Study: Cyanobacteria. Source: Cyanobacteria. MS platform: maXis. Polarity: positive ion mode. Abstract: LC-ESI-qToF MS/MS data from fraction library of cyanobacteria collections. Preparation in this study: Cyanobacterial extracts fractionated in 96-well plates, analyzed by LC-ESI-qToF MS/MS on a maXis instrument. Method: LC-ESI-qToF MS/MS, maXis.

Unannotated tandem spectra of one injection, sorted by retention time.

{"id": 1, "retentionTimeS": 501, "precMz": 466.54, "peaks": [[466.53,100],[353.27,13],[386.98,7],[466.58,7],[458.25,6],[158.96,6],[326.91,6],[408.20,6],[463.77,5],[136.07,5],[242.29,5],[243.94,5],[451.52,5],[365.70,5],[464.28,4],[226.94,4],[331.92,4],[340.67,4],[466.74,4],[286.31,4],[325.86,4],[213.17,4]]}

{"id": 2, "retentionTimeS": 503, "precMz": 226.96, "peaks": [[163.94,100],[158.96,86],[204.13,52],[185.63,49],[221.15,49],[56.01,46],[207.16,45],[203.14,43],[116.97,42],[215.41,42],[221.65,42],[111.12,41],[154.16,41],[184.98,41],[90.29,40],[99.97,39],[46.43,38],[98.99,38],[160.99,38],[203.10,38],[186.95,37],[90.98,36]]}

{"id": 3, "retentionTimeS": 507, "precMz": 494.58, "peaks": [[494.56,100],[491.33,8],[158.96,8],[226.95,7],[262.89,7],[239.14,6],[470.19,6],[270.31,6],[183.09,6],[269.77,6],[364.99,6],[356.91,6],[177.11,5],[204.90,5],[243.28,5],[492.93,5],[242.28,5],[494.47,5]]}

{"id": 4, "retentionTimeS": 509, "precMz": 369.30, "peaks": [[369.29,100],[369.26,33],[288.87,13],[322.89,10],[367.25,8],[223.13,7],[328.24,7],[196.13,7],[306.22,7],[317.19,7],[369.39,6],[235.12,6],[345.21,6],[270.27,6]]}

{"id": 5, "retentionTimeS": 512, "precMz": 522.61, "peaks": [[522.60,100],[520.33,9],[522.79,7],[519.32,7],[442.49,6],[203.91,5],[338.62,5],[98.98,5],[288.92,5],[388.85,5],[518.85,5],[499.22,5],[522.31,5],[364.92,4],[226.94,4],[517.34,4],[440.79,4],[301.23,4],[337.86,4],[377.20,4],[277.14,4],[303.14,4]]}

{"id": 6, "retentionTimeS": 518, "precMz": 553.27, "peaks": [[553.25,100],[550.62,9],[485.00,8],[288.91,7],[350.88,7],[516.81,7],[553.00,7],[512.41,7],[362.92,6],[418.89,6],[531.48,6],[532.97,6],[230.13,6],[265.96,6],[525.80,6],[551.65,6],[550.25,5],[553.06,5],[337.25,5],[509.41,5],[226.96,5],[331.23,5]]}

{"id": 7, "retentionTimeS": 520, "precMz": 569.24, "peaks": [[569.23,100],[158.96,11],[242.59,7],[525.90,6],[185.89,6],[503.11,6],[292.89,6],[299.36,5],[226.96,5]]}

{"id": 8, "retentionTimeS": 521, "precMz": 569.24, "peaks": [[569.23,100],[226.95,16],[362.92,15],[430.92,9],[498.93,4],[525.78,4],[569.44,4],[133.10,4],[221.40,4],[467.54,4],[65.73,4],[435.61,4],[471.72,4],[294.93,4],[413.20,4],[282.88,4],[389.88,4],[431.91,4],[475.81,4],[468.56,3],[569.10,3],[289.93,3]]}

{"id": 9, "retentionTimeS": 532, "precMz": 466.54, "peaks": [[466.53,100],[237.81,5],[441.93,4],[353.28,4],[426.22,4],[242.29,4],[326.89,4],[348.89,4],[455.36,4],[466.77,4],[333.91,3],[363.93,3],[466.63,3],[430.26,3],[355.29,3],[443.23,3],[209.02,3],[226.95,3],[330.81,3],[437.72,3],[135.05,3],[354.26,3]]}

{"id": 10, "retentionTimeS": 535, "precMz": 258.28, "peaks": [[258.28,100],[256.26,13],[180.98,10],[178.98,8],[234.66,7],[166.59,6],[226.16,6],[133.10,6],[79.89,5],[95.57,5],[203.64,5],[241.94,5],[225.08,5],[93.59,4],[256.16,4],[233.90,4],[137.09,4],[131.35,4],[149.06,4],[256.30,3]]}

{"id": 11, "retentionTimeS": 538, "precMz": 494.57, "peaks": [[494.56,100],[226.95,5],[288.92,3],[177.11,2],[485.35,2],[158.96,2],[381.30,2],[254.15,2],[465.42,1],[210.12,1],[166.10,1],[385.27,1],[488.86,1],[316.12,1],[494.35,1],[133.09,1],[351.21,1],[408.11,1],[413.29,1],[118.12,1],[356.91,1],[283.18,1]]}

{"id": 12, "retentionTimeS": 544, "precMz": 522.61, "peaks": [[522.59,100],[353.23,4],[452.19,4],[158.96,3],[157.93,3],[339.25,3],[317.18,3],[135.06,3],[362.90,3],[519.35,3],[519.82,3],[519.32,3],[466.69,3],[288.92,3],[409.22,2],[425.17,2],[520.14,2],[148.06,2],[379.18,2],[522.50,2],[305.91,2],[270.31,2]]}
